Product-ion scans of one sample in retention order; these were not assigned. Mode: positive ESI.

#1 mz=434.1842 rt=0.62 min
strong (>30%): 434.188
medium (5-30%): 83.048 122.031 127.082 152.940 181.106 189.117 216.114 225.183 235.059 255.875 257.192 272.146 283.047 289.166 299.154 308.124 327.069 354.042 362.390 393.183 399.079

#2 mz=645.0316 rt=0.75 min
strong (>30%): 210.046 215.080 232.929 257.037 260.145 292.119 304.802 313.754 401.139 410.978 442.843 458.436 467.023 476.864 481.083 484.950 506.163 510.922 561.967 597.107 642.000 643.243

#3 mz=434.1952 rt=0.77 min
strong (>30%): 83.087 98.093 120.081 126.110 129.136 146.028 153.065 153.103 169.065 170.104 193.050 205.085 218.158 222.166 242.102 272.138 273.149 274.144 314.284 349.090 375.156 416.177

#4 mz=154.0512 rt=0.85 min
strong (>30%): 154.050
medium (5-30%): 123.081
weak (<5%): 110.059 113.034

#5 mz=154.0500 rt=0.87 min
strong (>30%): 154.051
medium (5-30%): 81.001 81.068 97.067 120.005 126.999 147.043

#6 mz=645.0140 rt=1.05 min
strong (>30%): 121.099 248.017 252.978 291.020 315.833 320.339 342.104 371.085 372.082 388.961 398.821 440.517 458.540 469.392 501.176 516.943 536.732 537.994 539.996 569.416 643.265 643.495

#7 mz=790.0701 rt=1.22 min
strong (>30%): 169.046 644.011
medium (5-30%): 108.868 167.041 192.061 428.017 498.972 508.020 517.958 582.959 593.011 624.610 627.955 641.990 643.896 646.024 655.782 662.897 713.969 754.868 754.994 787.163

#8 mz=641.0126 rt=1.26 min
strong (>30%): 173.008 246.061 261.069 298.993 310.997 321.034 353.953 404.928 437.990 456.022 463.026 463.536 478.959 484.085 510.076 527.522 534.051 590.298 630.998 631.482 632.639 641.008

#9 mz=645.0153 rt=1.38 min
strong (>30%): 645.015
medium (5-30%): 186.094 190.969 216.102 259.899 268.944 270.982 309.824 322.759 344.861 400.973 425.014 461.147 480.181 494.236 523.057 537.954 589.939 599.253 641.505 642.927 643.069

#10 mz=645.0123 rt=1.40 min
strong (>30%): 645.003
medium (5-30%): 243.938 279.096 343.020 358.128 375.062 378.887 387.450 424.918 430.058 456.898 458.830 470.933 518.860 551.981 580.377 622.037 641.505

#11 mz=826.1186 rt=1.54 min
strong (>30%): 205.101 622.030
medium (5-30%): 146.058 159.093 188.070 269.939 310.941 329.972 331.955 394.972 411.963 434.109 520.958 539.997 557.959 561.990 619.798 621.959 623.038 674.447 686.974 796.827

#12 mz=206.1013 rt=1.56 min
strong (>30%): 146.060 188.071
medium (5-30%): 118.067 132.081 143.074 144.083 147.062 159.095 170.060 189.073
weak (<5%): 115.055 130.068

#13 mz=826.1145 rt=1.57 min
strong (>30%): 622.030
medium (5-30%): 118.067 146.067 188.072 201.073 205.093 206.102 250.906 274.930 336.944 404.991 489.011 496.955 540.022 553.999 563.907 623.023 644.032 664.982 751.860 762.241 821.776

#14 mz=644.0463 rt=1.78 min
strong (>30%): 186.891 204.979 344.824 421.090 435.254 449.141 482.962 494.193 496.452 531.131 563.004 567.863 582.907 586.174 599.994 602.029 604.021 615.714 623.075 629.238 641.004 641.506

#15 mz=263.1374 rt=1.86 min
strong (>30%): 261.130 263.134
medium (5-30%): 86.095 205.038 226.123 241.072
weak (<5%): 128.048 149.033 172.025 201.073 218.122 248.176

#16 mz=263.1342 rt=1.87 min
strong (>30%): 261.131
medium (5-30%): 133.089 205.024 213.950 229.160 247.183 261.073
weak (<5%): 95.048 150.101 159.003 174.101 176.096 212.934 222.899 234.099

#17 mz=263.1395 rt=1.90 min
strong (>30%): 261.131 263.139
medium (5-30%): 261.095
weak (<5%): 86.095

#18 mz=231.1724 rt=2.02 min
strong (>30%): 231.172
medium (5-30%): 84.080 86.097 116.071 117.074 118.070 124.075 132.104 142.123 156.137 157.060 157.083 175.116 180.883 187.107 188.073 201.010 209.946 229.154

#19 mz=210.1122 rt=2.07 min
strong (>30%): 210.114
medium (5-30%): 83.050 86.098 103.080 115.057 121.076 129.099 147.115 159.094 163.093 167.111 168.070 175.950 177.077 179.048 186.970

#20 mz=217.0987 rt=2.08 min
strong (>30%): 144.081
medium (5-30%): 126.962 133.928 135.000 136.079 145.084 155.060 177.104 188.083 189.006 206.091 213.981

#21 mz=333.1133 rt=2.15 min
strong (>30%): 129.072 137.005 146.990 152.107 188.144 207.116 209.086 215.110 219.139 223.100 254.084 261.832 265.999 270.166 272.875 275.083 282.888 287.100 294.015 316.118 318.113 331.215

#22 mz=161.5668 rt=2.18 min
strong (>30%): 113.037 126.043 139.053 145.019 148.057
medium (5-30%): 79.948 82.016 91.024 100.031 116.965 117.043 137.013 138.985 157.014

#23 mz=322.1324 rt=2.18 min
strong (>30%): 320.140
medium (5-30%): 262.133 322.133
weak (<5%): 138.067 282.125 302.193

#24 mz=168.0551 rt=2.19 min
strong (>30%): 168.055
medium (5-30%): 84.957 139.053 148.055
weak (<5%): 91.026 102.971 111.056 122.998 125.965 125.989 126.043 139.980 140.050 143.999 144.964 145.016 146.042 147.038 155.047 158.976 162.002 165.048

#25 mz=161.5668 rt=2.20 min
strong (>30%): 126.045 135.051 139.051 145.018
medium (5-30%): 91.009 100.992 104.033 117.040 119.005 120.910 124.989 136.027 137.010 139.982 141.955 146.023 147.005 148.053 149.053

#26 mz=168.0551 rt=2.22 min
strong (>30%): 168.054
medium (5-30%): 84.963 126.041 139.053 143.993 148.058 159.046
weak (<5%): 126.991 140.060 140.079 151.092

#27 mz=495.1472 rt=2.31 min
strong (>30%): 495.152
medium (5-30%): 102.053 147.043 193.047 221.130 227.098 241.101 262.997 264.149 293.116 328.168 347.164 350.047 351.065 356.045 375.200 382.184 415.202 416.203 416.678 432.226 444.127

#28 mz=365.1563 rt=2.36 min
strong (>30%): 363.164 365.157
medium (5-30%): 305.157

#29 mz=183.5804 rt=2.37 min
strong (>30%): 139.053 161.066
medium (5-30%): 113.965 119.002 126.045 145.019 148.057 159.969 163.028 181.037
weak (<5%): 91.021 97.969 113.034 117.038 123.886 161.033 161.969 165.025 179.996

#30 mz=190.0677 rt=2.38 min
strong (>30%): 190.067
medium (5-30%): 126.042 126.060 139.053 161.064
weak (<5%): 111.025 116.964 120.086 129.109 129.883 133.011 144.042 144.873 146.036 147.039 156.958 165.939 168.045 175.115

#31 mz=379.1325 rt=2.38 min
strong (>30%): 377.142 379.132
medium (5-30%): 189.046 277.099 319.134 321.126
weak (<5%): 134.021 163.036 177.047 185.135 193.098 195.057 201.123 229.921 242.203 249.044 261.127 275.078 291.114 294.084 341.357 358.106

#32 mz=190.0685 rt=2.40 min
strong (>30%): 190.069
medium (5-30%): 114.969 119.073 126.048 139.053 139.176 148.060 153.066 155.046 161.065 168.053 171.035 178.997
weak (<5%): 116.968 133.038 148.950 166.092 167.018 173.985

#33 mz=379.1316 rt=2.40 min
strong (>30%): 377.143 379.133
medium (5-30%): 277.103 319.138
weak (<5%): 129.066 189.044 203.061 206.039 207.057 221.071 227.059 229.117 232.144 233.067 265.101 274.960 284.101 286.138 288.121 320.144 332.396 361.119

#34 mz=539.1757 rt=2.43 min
strong (>30%): 539.175
medium (5-30%): 118.061 127.041 164.105 200.138 203.036 219.133 221.007 228.133 240.109 276.121 287.153 310.106 327.210 357.064 363.669 369.175 438.240 440.245 455.251 518.735 532.248

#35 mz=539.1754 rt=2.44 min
strong (>30%): 539.173
medium (5-30%): 163.075 419.221
weak (<5%): 116.071 120.082 127.084 166.089 204.120 224.023 278.106 283.125 308.018 308.984 318.163 342.148 394.184 442.146 448.874 475.110 476.693 532.884 536.306

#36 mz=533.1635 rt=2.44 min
strong (>30%): 437.237 453.203 533.157
medium (5-30%): 178.950 183.150 190.049 229.142 260.145 274.077 278.097 295.103 299.092 300.082 307.164 343.201 363.126 371.163 438.236 454.208 461.791 530.176 531.191

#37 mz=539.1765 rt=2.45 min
strong (>30%): 539.177
medium (5-30%): 219.055 235.057 310.172 311.173 331.088 336.033 353.141 419.228 420.229 437.222 442.081 507.043 519.516
weak (<5%): 120.071 124.112 150.047 185.110 189.101 193.099 324.026 400.077

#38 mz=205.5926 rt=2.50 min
strong (>30%): 161.065 163.029 183.079 189.044
medium (5-30%): 100.992 117.037 139.053 145.017 148.057 152.056 153.071 187.030 196.086
weak (<5%): 139.179 153.024 160.060 174.075 181.037 182.972 194.965 197.099 199.062

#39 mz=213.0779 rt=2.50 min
strong (>30%): 213.078
medium (5-30%): 123.073 130.971 133.026 138.036 139.053 146.958 147.036 148.035 148.874 156.015 162.007 165.057 170.930 173.044 176.970 179.000 180.005 182.050 191.070 205.015 206.920

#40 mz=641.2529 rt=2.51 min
strong (>30%): 371.228
medium (5-30%): 89.061 133.086 156.012 177.112 271.032 372.230

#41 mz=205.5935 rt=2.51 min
strong (>30%): 161.066 183.078 189.045
medium (5-30%): 126.045 139.052 145.017 163.028 184.082
weak (<5%): 100.993 101.107 124.990 138.051 165.115 177.039 181.014 182.042 182.071 185.074 186.071 188.846

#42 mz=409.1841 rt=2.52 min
strong (>30%): 407.189
medium (5-30%): 349.183 409.186

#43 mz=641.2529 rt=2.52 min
strong (>30%): 371.228
medium (5-30%): 89.059 133.086 156.011 177.113 271.034 372.231
weak (<5%): 283.177 373.234

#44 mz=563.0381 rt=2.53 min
strong (>30%): 293.014
medium (5-30%): 271.033 294.017 295.013 481.262 482.264
weak (<5%): 99.984 163.080 276.171 293.097

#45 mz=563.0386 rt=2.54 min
strong (>30%): 293.014
medium (5-30%): 86.097 294.017 295.009 481.262
weak (<5%): 178.133 180.120 239.061 249.033 288.114 292.150 292.922 393.104 407.840 443.156 481.132 482.260 483.276 541.224

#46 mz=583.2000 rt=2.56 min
strong (>30%): 583.202
medium (5-30%): 153.019 157.134 463.256 481.256 482.250 558.014 580.283
weak (<5%): 229.131 266.710 315.126 327.936 396.228 404.662 405.014 415.076 429.116 483.266 494.205 528.126 538.540 563.180

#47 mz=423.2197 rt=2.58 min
strong (>30%): 421.164 423.222
medium (5-30%): 172.120 184.112 185.133 248.112 256.025 271.155 293.059 294.989 303.009 313.079 341.049 343.029 363.164 373.091 378.059 387.154 394.966 397.204 413.034 421.218

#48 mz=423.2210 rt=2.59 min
strong (>30%): 423.223
medium (5-30%): 86.057 147.065 147.122 167.007 167.126 203.058 220.133 225.074 268.033 277.834 280.204 288.086 289.824 292.098 331.207 360.654 381.111 399.480 409.107 421.167 421.220

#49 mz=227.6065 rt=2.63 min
strong (>30%): 145.017 161.065 183.080 189.043 205.092 207.055
medium (5-30%): 100.993 124.990 139.050 140.056 143.001 163.028 174.075 181.040 182.041 184.075 205.037 206.096 208.059 208.103 225.069
weak (<5%): 161.018

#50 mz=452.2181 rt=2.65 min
strong (>30%): 393.209 452.219
medium (5-30%): 394.214
weak (<5%): 395.220

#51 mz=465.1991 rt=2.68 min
strong (>30%): 465.194
medium (5-30%): 407.187
weak (<5%): 87.040 102.053 124.078 175.100 187.129 232.038 238.034 260.098 308.072 328.203 341.147 354.669 387.049 395.174 397.140 406.210 408.189 431.186 462.235 462.303

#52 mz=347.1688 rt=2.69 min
strong (>30%): 347.167
medium (5-30%): 120.081 159.104 167.911 175.081 183.111 185.115 187.144 201.059 215.083 215.138 235.026 246.192 253.141 259.006 276.156 277.084 304.958 310.103 324.004 332.376 335.105

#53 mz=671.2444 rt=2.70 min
strong (>30%): 671.250
medium (5-30%): 124.112 148.055 213.043 216.125 263.100 264.101 268.128 283.118 351.084 354.650 358.152 397.132 407.188 444.896 448.515 523.469 539.657 571.327 596.094 660.205 668.255

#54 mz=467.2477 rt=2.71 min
strong (>30%): 465.195 467.249
medium (5-30%): 132.054 176.080 191.117 197.138 200.113 212.088 222.090 227.052 249.119 280.134 282.128 291.163 298.097 304.236 322.032 332.075 345.128 346.871 407.186 451.682

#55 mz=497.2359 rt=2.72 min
strong (>30%): 495.243 497.236
weak (<5%): 393.218

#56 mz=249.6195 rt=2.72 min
strong (>30%): 189.044 205.092 207.054 227.105 233.071
medium (5-30%): 100.991 139.051 143.002 145.016 161.064 163.030 174.074 183.079 196.090 206.096 218.099 234.074
weak (<5%): 124.991 152.060 161.120 181.037 229.103

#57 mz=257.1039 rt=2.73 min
strong (>30%): 147.039 160.046 257.104
medium (5-30%): 138.033 146.044 160.990 179.007 182.060 183.056 203.003 205.015 226.079 231.023 234.099 240.156 249.039 251.047
weak (<5%): 125.023 139.035 152.058 158.973 229.041

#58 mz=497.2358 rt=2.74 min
strong (>30%): 495.241 497.237
weak (<5%): 437.239

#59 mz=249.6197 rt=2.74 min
strong (>30%): 161.064 183.078 189.044 205.092 207.055 227.105
medium (5-30%): 143.002 145.019 152.061 163.028 181.042 191.047 215.063 218.099 225.064 228.105 233.070
weak (<5%): 139.053 174.071 196.087 208.057 248.073

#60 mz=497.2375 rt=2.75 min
strong (>30%): 495.242
medium (5-30%): 437.235 497.238
weak (<5%): 438.239

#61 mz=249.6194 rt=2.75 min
strong (>30%): 145.016 163.029 183.078 189.043 205.092 207.054 227.106 233.071
medium (5-30%): 100.988 121.920 139.053 147.054 161.066 168.918 181.047 191.011 193.070 196.060 196.088 226.107 227.072 233.198

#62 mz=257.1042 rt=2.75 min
strong (>30%): 161.064 182.064 183.080 205.089 227.104 257.106
medium (5-30%): 137.038 138.031 139.053 146.044 152.051 177.047 179.005 205.015 207.053 217.089 225.094 228.954 234.950 235.086 240.215 249.078

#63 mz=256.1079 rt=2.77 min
strong (>30%): 256.110
medium (5-30%): 117.039 135.083 137.098 139.050 147.038 150.993 161.064 168.055 174.077 189.030 205.021 205.087 207.048 218.096 226.093 227.102 228.000 228.108 229.125 234.058 234.094

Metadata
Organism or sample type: Homo sapiens
MS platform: maXis
Study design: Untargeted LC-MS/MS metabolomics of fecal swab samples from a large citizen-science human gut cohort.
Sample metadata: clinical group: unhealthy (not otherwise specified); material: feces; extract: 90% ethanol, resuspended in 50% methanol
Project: AmericanGut3K dataset
